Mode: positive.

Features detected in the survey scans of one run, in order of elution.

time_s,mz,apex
912,616.432,4.5e1
912,707.451,3.6e1
912,556.456,1.1e2
912,436.372,7.1e1
912,101.010,5.7e1
912,256.915,4.8e1
912,678.656,3.6e1
912,686.500,3.5e1
912,663.448,3.2e1
912,690.641,3.1e1
913,530.455,1.2e2
913,558.483,1.1e2
913,529.426,9.8e1
913,469.440,8.4e1
913,531.455,7.2e1
913,488.403,6.9e1
913,660.614,6.3e1
913,165.989,6.0e1
913,443.318,5.6e1
913,760.548,4.9e1
913,453.772,4.5e1
913,652.631,4.4e1
913,113.966,3.7e1
913,678.234,3.3e1
913,545.464,6.9e1
913,579.544,6.8e1
913,473.358,5.6e1
913,513.502,5.1e1
913,434.361,4.4e1
913,427.384,4.0e1
913,457.446,3.8e1
913,669.270,3.6e1
913,774.542,3.3e1
914,112.518,1.3e2
914,483.454,1.0e2
914,512.394,8.9e1
914,111.278,6.3e1
914,621.587,5.7e1
914,142.993,5.0e1
914,703.514,4.8e1
914,111.325,4.8e1
914,357.250,4.2e1
914,472.461,4.1e1
914,412.382,3.6e1
914,174.958,3.2e1
914,569.562,3.2e1
914,509.471,1.2e2
914,284.907,1.1e2
914,445.307,7.5e1
914,612.512,5.6e1
914,302.898,4.9e1
914,605.566,4.8e1
914,623.604,4.8e1
914,428.408,4.4e1
914,682.609,3.9e1
914,183.965,3.7e1
914,472.480,3.2e1
914,244.886,3.0e1
915,438.378,1.1e2
915,658.485,1.0e2
915,628.515,1.0e2
915,553.531,7.4e1
915,529.413,7.2e1
915,165.991,6.0e1
915,501.402,5.2e1
915,411.346,5.0e1
915,354.288,3.7e1
915,616.547,9.4e1
915,554.544,8.5e1
915,539.517,6.2e1
915,652.642,4.3e1
915,420.343,3.6e1
915,114.016,3.4e1
915,660.467,3.3e1
916,577.536,7.2e1
916,630.568,6.8e1
916,474.386,6.1e1
916,527.525,5.4e1
916,499.495,5.2e1
916,158.966,4.8e1
916,654.573,4.2e1
916,483.449,1.3e2
916,223.985,1.2e2
916,598.481,8.6e1
916,467.424,8.3e1
916,646.607,7.8e1
916,451.385,7.3e1
916,591.542,6.9e1
916,500.494,4.1e1
916,372.094,3.3e1
916,368.300,3.0e1
917,516.438,1.1e2
917,593.254,5.9e1
917,172.984,3.5e1
917,338.335,3.5e1
917,712.632,3.0e1
917,454.423,1.2e2
917,511.483,1.1e2
917,620.585,1.0e2
917,610.599,9.0e1
917,551.510,8.4e1
917,445.318,8.0e1
917,636.619,7.0e1
917,426.397,6.3e1
917,408.353,6.1e1
917,437.370,4.9e1
917,500.399,4.5e1
917,458.442,3.9e1
918,540.528,9.7e1
918,485.475,6.4e1
918,379.296,6.1e1
918,494.797,5.5e1
918,273.161,3.9e1
918,501.408,3.9e1
918,100.959,2.9e1
918,113.016,1.2e2
918,587.505,5.9e1
918,459.331,4.9e1
918,640.547,4.7e1
918,434.354,3.8e1
918,623.610,3.6e1
918,514.520,3.3e1
918,285.909,3.0e1
919,554.537,9.3e1
919,371.093,8.4e1
919,145.955,8.3e1
919,540.432,8.1e1
919,422.360,7.4e1
919,517.427,6.7e1
919,142.988,6.0e1
919,439.381,5.5e1
919,541.436,5.1e1
919,688.637,4.4e1
919,117.962,3.3e1
919,704.668,3.0e1
919,245.876,6.7e1
919,554.157,5.8e1
919,659.498,5.4e1
919,575.393,3.2e1
920,470.454,1.3e2
920,495.456,1.2e2
920,573.482,9.4e1
920,335.268,7.6e1
920,455.424,6.4e1
920,593.261,6.1e1
920,650.632,5.8e1
920,357.250,5.4e1
920,658.597,5.3e1
920,446.360,4.7e1
920,649.619,4.0e1
920,516.433,9.7e1
920,567.540,7.4e1
920,421.340,6.2e1
920,585.485,6.1e1
920,286.903,5.6e1
920,568.451,4.8e1
920,678.651,4.7e1
920,541.526,4.5e1
920,528.529,4.3e1
920,444.434,3.7e1
920,188.976,2.9e1
921,582.571,8.4e1
921,621.580,6.7e1
921,474.392,6.2e1
921,499.478,6.1e1
921,698.616,4.7e1
921,428.411,4.4e1
921,313.895,4.2e1
921,407.322,3.3e1
921,442.423,7.2e1
921,475.381,5.7e1
921,569.463,4.7e1
921,103.957,3.6e1
921,788.562,3.3e1
921,519.127,3.0e1
921,351.265,2.9e1
922,608.577,1.1e2
922,577.530,8.9e1
922,646.595,7.8e1
922,648.606,7.6e1
922,465.391,7.3e1
922,487.369,6.9e1
922,674.624,6.0e1
922,659.481,3.8e1
922,707.464,3.6e1
922,371.262,3.2e1
922,456.437,9.8e1
922,502.421,9.6e1
922,423.339,8.5e1
922,146.981,6.7e1
922,662.631,6.4e1
922,434.359,4.8e1
922,661.624,3.9e1
922,660.475,3.9e1
922,256.915,3.9e1
922,671.595,3.4e1
922,666.564,3.2e1
922,338.324,3.1e1
923,470.458,1.3e2
923,497.468,1.3e2
